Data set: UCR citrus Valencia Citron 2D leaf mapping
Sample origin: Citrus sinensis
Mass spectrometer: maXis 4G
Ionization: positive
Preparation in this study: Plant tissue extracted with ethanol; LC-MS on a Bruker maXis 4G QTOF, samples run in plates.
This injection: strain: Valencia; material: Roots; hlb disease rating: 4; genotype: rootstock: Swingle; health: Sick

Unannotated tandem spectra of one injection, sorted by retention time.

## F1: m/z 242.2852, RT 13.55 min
[
90.9759:13.4
99.1162:6.0
106.9501:4.3
107.9681:7.4
129.0717:9.7
133.9716:7.4
137.0363:8.0
142.0019:5.3
142.0877:8.0
151.9891:10.0
162.1250:5.0
177.9814:6.7
179.9785:7.4
184.8420:9.4
184.8911:6.4
185.0623:10.7
189.0590:9.4
195.1842:16.7
196.9720:8.0
197.9954:9.0
199.2255:14.7
202.9988:7.0
216.8707:9.4
227.1180:8.7
228.8830:4.3
242.2825:100.0
]

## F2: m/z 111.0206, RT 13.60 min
[
75.9137:8.3
82.0688:4.7
88.0046:21.3
97.0095:84.5
98.0098:12.7
99.0050:8.9
99.0629:5.8
100.0134:21.3
106.0151:100.0
107.0076:6.1
107.9326:5.5
109.0169:12.2
]

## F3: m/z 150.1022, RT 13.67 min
[
80.9485:23.7
93.0685:10.0
111.0707:14.6
123.0554:8.7
133.9279:10.5
134.0869:10.5
135.0903:10.0
150.0992:100.0
]

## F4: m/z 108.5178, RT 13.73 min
[
80.9399:48.4
97.0100:100.0
98.9497:35.5
]

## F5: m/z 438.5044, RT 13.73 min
[
90.9733:3.2
166.0913:5.5
166.9299:2.7
184.8869:3.8
185.8940:5.2
186.2113:3.4
186.9711:3.2
190.8978:8.6
203.0318:4.2
214.2567:3.1
226.9561:2.5
227.0522:6.0
240.8561:3.1
242.1355:3.1
266.8325:2.4
271.9708:2.3
282.9801:3.9
283.2841:4.1
283.8311:2.3
320.8590:3.2
332.8065:2.5
351.0906:2.8
358.2789:2.8
368.9414:3.0
368.9944:2.4
373.2103:2.3
381.1655:3.1
393.1702:3.8
394.1760:2.8
397.2154:2.3
412.8041:5.3
413.0634:2.7
420.4263:2.8
436.3516:2.7
436.9748:3.5
438.5043:100.0
]

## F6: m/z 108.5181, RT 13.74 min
[
88.0047:100.0
98.9529:78.3
]

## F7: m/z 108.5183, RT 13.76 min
[
99.5132:96.7
106.0153:100.0
]

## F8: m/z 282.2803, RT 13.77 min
[
90.9741:16.4
97.1060:23.5
107.9661:14.1
131.0101:13.1
133.0236:10.3
153.1401:9.9
153.1647:7.5
154.1298:12.7
154.1572:8.0
158.0993:14.6
205.1927:14.6
212.9919:8.5
215.8915:8.5
216.9260:16.0
220.8728:8.5
226.8078:8.5
231.9071:8.9
233.9026:16.4
235.8793:8.5
238.8858:8.5
240.2739:9.9
241.1038:10.3
243.8884:9.4
246.2310:11.3
246.8980:7.5
251.1046:6.1
261.8900:9.9
265.1036:15.0
277.9073:10.8
279.9091:23.0
280.1991:5.6
280.2593:8.5
282.2776:100.0
]

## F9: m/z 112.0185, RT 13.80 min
[
82.0568:12.5
88.0036:9.0
89.0037:37.0
91.0724:11.4
97.0098:100.0
98.0064:82.7
98.1164:9.3
100.0153:11.4
100.9327:10.4
101.0083:8.0
106.0150:31.8
107.0137:63.3
108.0134:13.1
109.0165:56.7
110.0196:8.0
]

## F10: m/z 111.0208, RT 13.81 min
[
88.0042:50.8
97.0100:100.0
98.0082:26.3
100.0087:6.3
106.0160:28.9
109.0215:19.8
109.1453:5.1
111.0206:7.0
]

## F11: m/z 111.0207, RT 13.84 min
[
78.9986:8.5
86.0602:8.5
88.0062:46.5
89.0054:11.6
97.0102:80.2
97.1271:6.2
98.0078:31.8
106.0156:100.0
107.0148:10.1
109.0191:22.1
111.0205:12.4
]

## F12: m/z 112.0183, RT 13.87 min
[
86.0603:8.3
88.0054:17.8
97.0100:38.6
98.0063:59.9
99.0460:5.7
100.0168:14.0
101.0105:13.6
103.1320:13.3
106.0159:100.0
107.0129:32.6
108.0470:8.7
108.9748:12.1
109.0180:52.6
110.0158:8.0
]

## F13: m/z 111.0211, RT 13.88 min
[
79.0014:6.6
88.0055:7.4
92.0068:10.2
97.0103:100.0
98.0075:24.2
100.0132:16.2
106.0156:19.8
107.0127:7.2
111.0188:3.3
]

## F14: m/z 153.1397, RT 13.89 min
[
110.0675:5.2
111.0895:4.2
112.0760:9.7
135.0968:8.7
135.9676:6.1
137.0713:7.1
153.1369:100.0
]

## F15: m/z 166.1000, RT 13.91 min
[
82.0655:5.0
83.0579:8.8
104.9892:4.7
106.9053:7.7
108.0085:10.5
115.9651:5.8
122.0835:7.4
123.0934:7.4
123.9344:5.5
124.0854:18.2
125.0742:16.0
125.1099:5.5
126.0835:10.2
130.9707:9.6
148.0914:8.3
163.9682:8.3
166.0986:100.0
]

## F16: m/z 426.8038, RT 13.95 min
[
90.9774:100.0
107.9662:11.2
118.9665:8.3
123.1181:12.8
147.0578:16.5
159.1209:10.7
184.8958:7.8
190.9049:14.5
191.8607:6.6
199.0032:17.8
210.9142:6.6
226.9422:14.5
244.8530:16.9
252.8718:7.4
257.1451:5.0
258.8834:9.5
260.8919:7.4
270.8872:7.0
284.8194:11.6
345.2369:16.5
357.0357:8.7
361.2347:4.5
376.9645:4.5
377.9767:11.6
388.7843:6.2
421.2568:6.2
424.2073:5.4
425.0542:8.3
425.1570:14.1
425.2598:6.6
]

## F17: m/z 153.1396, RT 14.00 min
[
82.0659:7.3
83.0834:8.5
84.0800:5.9
109.0805:8.5
110.0889:8.2
111.0658:10.4
124.0727:9.9
125.0817:5.6
135.0541:5.9
153.1405:100.0
]

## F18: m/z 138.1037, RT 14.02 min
[
76.9315:4.5
80.9957:6.5
96.0637:4.8
97.0776:11.6
114.9436:6.0
118.9577:6.0
119.0611:7.8
121.0784:11.6
138.1020:100.0
]

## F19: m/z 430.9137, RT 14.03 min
[
90.9755:47.1
140.0692:13.1
158.9655:31.2
192.9442:10.4
203.0569:6.8
208.9176:8.1
216.9200:7.7
226.9515:100.0
227.9615:9.1
234.9727:9.1
235.1320:14.9
250.8839:9.1
261.0807:6.3
261.1731:8.1
261.9930:8.1
264.8552:7.7
298.9672:7.2
302.0748:12.2
317.9952:8.6
361.1983:5.4
361.7869:7.7
362.9034:11.3
383.7667:10.0
384.9690:5.9
393.1174:6.8
393.2941:8.6
415.2110:7.7
428.3120:10.0
429.2780:17.2
]

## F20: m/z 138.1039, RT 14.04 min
[
95.0793:10.9
96.0422:3.0
99.0944:10.7
112.0499:3.8
116.9711:7.6
120.9624:5.5
122.0843:12.0
138.1022:100.0
]

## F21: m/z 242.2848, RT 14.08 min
[
85.1031:5.3
90.9750:4.9
106.0360:5.7
107.9671:17.0
112.1233:4.2
158.0396:5.1
172.0603:5.5
172.9842:6.8
174.9319:3.1
189.0540:7.3
192.8749:2.0
198.9807:3.1
203.1289:3.6
204.0389:3.3
213.0471:4.9
226.1810:4.7
240.1753:3.8
240.2321:3.8
242.2828:100.0
]

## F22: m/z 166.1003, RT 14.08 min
[
83.0591:5.8
120.9656:5.5
122.0825:9.4
124.0874:83.5
125.0810:10.5
126.1045:3.6
127.0759:5.8
137.0610:8.5
138.1120:5.5
148.0914:12.1
149.0703:20.1
162.9886:8.5
164.1207:9.4
166.0981:100.0
]

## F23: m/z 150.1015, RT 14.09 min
[
80.9474:10.8
109.0762:10.0
110.0785:10.3
122.0700:8.2
133.0760:6.8
133.9340:5.0
150.1019:100.0
]

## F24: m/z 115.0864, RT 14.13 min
[
102.9444:8.3
115.0891:100.0
]

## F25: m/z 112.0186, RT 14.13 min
[
78.9983:16.2
83.0587:5.9
88.0040:30.5
89.0002:15.0
90.0000:9.7
97.0092:100.0
98.0071:49.5
99.0058:7.5
100.0153:24.9
104.0427:6.9
105.9941:9.3
106.0144:47.7
107.0119:41.7
109.0200:9.7
110.0180:7.5
]

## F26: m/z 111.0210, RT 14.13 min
[
78.9843:6.8
78.9990:14.3
88.0051:23.4
89.0070:17.4
92.9494:6.2
97.0107:100.0
98.0041:22.6
100.0111:8.1
106.0150:83.9
107.0116:27.0
109.0074:7.5
111.0227:7.0
]

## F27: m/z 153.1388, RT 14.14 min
[
95.0880:9.4
97.0647:7.1
112.0882:5.9
124.0974:7.9
134.0766:11.8
135.0693:6.5
153.1367:100.0
]

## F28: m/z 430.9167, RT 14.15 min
[
80.9522:9.1
90.9761:43.6
104.9960:9.8
107.9606:10.5
129.9875:9.8
158.9634:40.7
179.1292:6.2
184.8925:33.8
186.0562:6.5
190.8981:5.8
221.1228:6.9
226.9517:100.0
252.8226:4.0
254.9784:6.5
264.0079:7.3
292.9909:5.8
294.9342:7.3
296.0125:7.3
301.8310:7.3
351.1485:6.9
362.9286:22.5
363.0150:11.3
365.1369:4.7
370.2484:9.5
371.1479:9.5
384.9619:10.2
391.2215:6.9
428.2274:7.3
428.3956:6.2
428.4670:5.5
428.9877:9.8
429.1914:4.7
429.2836:9.1
]

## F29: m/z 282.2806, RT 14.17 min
[
74.9367:3.7
80.9480:7.1
84.0917:4.9
90.9769:12.7
98.1021:6.6
100.0730:6.1
109.0996:4.4
111.1197:5.6
116.9681:4.1
167.1768:6.1
210.8847:4.9
216.9200:15.4
238.8775:5.6
240.2417:5.1
240.2695:8.3
241.2788:8.5
248.2395:6.6
257.9889:3.4
261.8888:3.9
279.9086:3.9
282.2845:100.0
]

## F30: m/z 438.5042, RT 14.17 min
[
80.9490:1.8
87.0396:1.3
90.9751:2.4
133.9848:1.9
185.8858:1.4
189.1211:2.0
204.9769:2.1
205.0099:1.6
214.2537:1.8
215.0226:1.4
216.2578:1.3
216.9191:1.2
217.0928:2.5
226.9527:4.7
228.0569:1.2
229.9522:1.4
232.0513:1.3
242.2862:1.2
252.7694:1.2
267.0330:1.3
279.1169:1.8
281.0638:1.9
303.9021:2.5
304.2655:1.3
311.0852:1.9
316.1380:1.7
327.7952:1.3
356.9922:1.6
368.8680:2.0
369.0035:2.2
371.1586:1.6
394.8701:1.5
436.2766:1.3
436.3553:1.9
437.0036:1.7
438.5053:100.0
]

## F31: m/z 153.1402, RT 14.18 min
[
95.0626:5.9
109.0779:6.5
110.0690:6.1
113.1056:4.6
123.0720:4.6
134.0571:3.9
135.0642:6.1
136.0508:6.7
153.1387:100.0
]

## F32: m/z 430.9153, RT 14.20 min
[
74.9449:9.0
80.9501:4.0
90.0610:6.6
90.9774:14.9
101.0729:5.4
123.0580:4.7
158.9622:12.5
159.9692:5.2
162.9846:5.2
173.9917:5.0
175.9482:4.7
203.9785:4.2
208.9495:4.5
218.9241:3.8
226.9536:100.0
231.1370:5.2
294.9335:4.2
295.1436:6.4
296.8444:4.0
304.9753:6.6
311.2873:6.6
320.8649:4.7
361.8788:8.3
361.9001:11.1
362.9130:5.9
365.0195:11.3
385.9393:5.0
386.9696:7.3
389.1751:4.5
391.1030:4.5
426.3375:7.6
428.2347:10.4
428.3159:4.0
428.8030:8.0
429.2803:6.8
429.3307:4.0
]

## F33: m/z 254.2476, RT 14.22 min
[
82.9461:6.2
90.9755:7.5
120.9927:12.1
125.1391:10.9
140.1469:4.3
147.0577:7.8
184.0913:6.8
184.8390:7.1
184.8903:11.5
184.9755:6.8
185.8841:9.3
194.1993:4.7
207.0981:9.0
209.9812:5.6
211.1675:7.5
212.2387:14.0
213.1167:5.6
213.2375:5.6
214.1358:4.7
215.0718:4.3
225.1033:5.0
239.1457:6.2
254.2463:100.0
]

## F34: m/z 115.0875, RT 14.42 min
[
114.0661:12.2
114.0874:5.1
115.0857:100.0
]

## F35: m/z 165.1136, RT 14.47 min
[
80.9497:8.2
83.0592:12.4
109.0806:7.9
110.0837:7.0
112.0944:5.6
123.0615:6.8
124.0897:14.9
125.0679:16.6
126.0618:6.5
127.0460:4.8
137.9872:5.6
145.9562:15.5
148.0862:6.2
158.9598:5.4
165.1119:100.0
]

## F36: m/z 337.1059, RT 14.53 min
[
83.0875:9.9
156.1010:7.5
159.9710:6.9
184.8846:5.7
185.8897:4.8
200.8638:3.9
214.0814:8.7
226.9527:5.1
277.0734:6.0
277.1805:8.7
290.9518:5.1
296.3173:4.8
321.6760:4.2
335.0506:6.0
337.1022:100.0
]

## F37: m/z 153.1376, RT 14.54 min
[
95.0583:2.8
112.0835:7.2
121.0648:2.4
122.0724:3.8
124.0867:2.8
153.1386:100.0
]

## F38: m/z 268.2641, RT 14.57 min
[
90.9723:4.6
141.1701:4.8
142.1549:4.8
159.0668:4.4
209.1861:5.2
209.2278:4.6
213.1336:6.5
214.2219:4.2
224.2381:3.1
226.2525:17.5
251.1015:3.8
268.2654:100.0
]

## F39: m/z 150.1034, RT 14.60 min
[
82.9446:12.1
110.0609:4.5
110.0976:6.6
122.0527:8.5
122.0852:6.9
133.0766:10.9
134.0767:11.5
135.0646:7.6
150.1007:100.0
]

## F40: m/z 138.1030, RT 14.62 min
[
98.0963:10.7
109.0748:3.7
116.9704:3.5
118.9724:4.6
121.0692:4.3
122.0872:6.1
126.9679:4.8
134.9777:5.0
138.1042:100.0
]
